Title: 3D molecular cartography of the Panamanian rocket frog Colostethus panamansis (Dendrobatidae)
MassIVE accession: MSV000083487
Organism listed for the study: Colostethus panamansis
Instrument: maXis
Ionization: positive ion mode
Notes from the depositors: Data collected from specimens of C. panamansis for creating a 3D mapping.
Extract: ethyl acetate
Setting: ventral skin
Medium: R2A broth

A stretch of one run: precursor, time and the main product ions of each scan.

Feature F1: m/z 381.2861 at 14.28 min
103.1071 5
126.0890 17
148.0677 6
157.1305 8
162.0890 6
178.0856 6
180.0945 7
182.0993 5
206.1121 9
214.9813 7
225.1314 5
225.1580 8
234.1099 34
235.1136 7
236.1274 12
237.1298 7
247.1399 5
263.1427 6
279.1646 15
291.1692 59
292.1749 7
308.1904 7
320.1964 8
322.2074 12
336.2274 50
337.2411 12
379.2490 5
381.2843 100

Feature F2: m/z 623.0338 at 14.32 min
125.9905 4
274.9272 3
289.9456 8
290.0061 4
290.9326 4
291.9326 5
329.9633 3
331.9521 5
333.9567 3
351.9607 6
353.9581 4
393.9690 13
413.9729 11
414.9576 4
415.9786 11
416.9599 3
455.9868 13
457.9853 4
475.9915 13
477.9885 26
478.9720 3
540.0052 69
541.0093 12
558.0135 20
602.0216 4
623.0262 100

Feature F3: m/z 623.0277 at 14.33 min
269.9376 4
289.9479 5
291.9315 4
311.9473 4
331.9570 10
333.9532 4
351.9627 8
352.9464 4
373.9667 3
393.9702 19
395.9685 4
413.9764 10
415.9753 15
455.9870 16
475.9943 22
477.9897 25
540.0062 79
541.0118 9
558.0145 24
623.0311 100

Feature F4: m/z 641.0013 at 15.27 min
136.0764 64
143.1178 83
149.0667 53
187.1061 100
213.1561 54
230.1515 56
250.1675 61
256.1514 53
359.0874 54
412.7414 66
418.1970 61
453.0190 55
481.1555 69
488.9113 58
502.7199 57
512.4417 68
521.5864 54
550.7749 61
566.3090 86
571.7996 69
575.0549 53
579.2642 77
585.1865 66
594.6684 65
602.0233 56
607.0582 62
607.9478 55
614.0650 57

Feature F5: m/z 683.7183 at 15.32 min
130.0622 8
209.0826 8
244.1162 10
281.0402 8
299.1651 10
320.1841 8
362.6701 9
452.8773 12
474.2148 8
483.5835 9
548.1583 10
549.8604 11
550.1265 9
551.4029 10
556.0754 11
558.0057 10
571.5250 9
597.0736 9
597.4634 11
611.2828 9
615.8104 8
622.0328 100
623.0416 22
623.2882 8
638.9242 10
657.3105 9
657.4663 10
679.6854 10

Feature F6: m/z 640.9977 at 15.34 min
136.0750 68
146.0784 45
181.0716 47
230.1106 43
294.1891 44
393.0370 48
400.8982 56
403.3957 51
406.8932 46
409.3909 56
448.2451 45
482.2663 61
482.7328 45
499.1273 44
503.2372 52
508.0715 50
515.7132 46
564.2480 42
569.1345 42
575.0475 43
602.0003 44
602.0260 57
604.0075 42
614.0167 46
619.3046 44
622.0368 100
630.7977 50
637.0649 43

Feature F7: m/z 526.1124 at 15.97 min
127.0381 5
128.0721 4
152.0564 100
153.0543 6
176.0612 12
194.0672 37
218.0667 6
225.1233 5
230.0715 6
242.0680 4
278.0880 20
296.0956 14
297.1114 4
314.1105 70
315.1133 6
364.0646 4
450.7177 5

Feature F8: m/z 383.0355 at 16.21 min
110.0712 10
112.0842 9
120.9626 7
135.0285 10
144.0648 7
147.1127 7
152.0558 100
153.0399 10
162.0897 8
170.0904 8
171.1089 7
174.0376 33
195.0363 10
198.1060 7
202.1156 9
225.1248 17
240.1796 8
265.1221 13
287.9814 33
297.6771 8
302.0681 8
305.9906 63
307.9954 9
313.1721 9
324.0005 10
334.9628 11
335.7789 11
342.7510 8

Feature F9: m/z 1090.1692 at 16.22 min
97.0305 5
127.0433 4
152.0561 59
153.0339 4
364.0681 100
365.0636 20
386.0462 9
402.0189 5
617.8143 5
704.9619 5
727.1165 42
728.1315 7
729.1525 5
815.9880 6
882.2337 4

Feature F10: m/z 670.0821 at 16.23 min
98.0941 8
136.0610 14
152.0555 100
153.0564 29
230.1249 10
230.1586 8
237.0905 8
323.1022 9
401.0631 9
435.2029 8
469.6761 9
496.2130 8
499.9747 10
501.1000 8
511.2035 9
521.2216 8
521.5634 8
530.9809 11
534.2372 11
557.0397 8
576.9678 8
580.4352 8
584.2765 9
613.0381 8
622.0284 65
623.0360 10
635.7854 8
660.6819 8

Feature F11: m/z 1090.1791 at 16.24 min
152.0562 77
222.0748 5
324.0532 4
364.0641 100
365.0738 11
366.0684 7
386.0309 5
622.0218 4
727.1127 22
728.1072 5
729.1321 5
1063.7294 4

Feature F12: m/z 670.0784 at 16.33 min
112.0506 8
141.9128 7
152.0553 100
182.0876 7
196.0196 7
210.0378 8
223.1115 6
254.1413 6
261.0933 7
347.0211 17
362.0267 6
371.0679 7
426.0210 6
435.1880 6
456.2105 7
466.2114 6
475.1009 6
490.1987 8
528.1552 6
540.0133 6
554.4648 6
565.4310 6
599.7685 8
602.6664 9
610.0345 7
622.0314 66
623.0246 7
635.9108 7
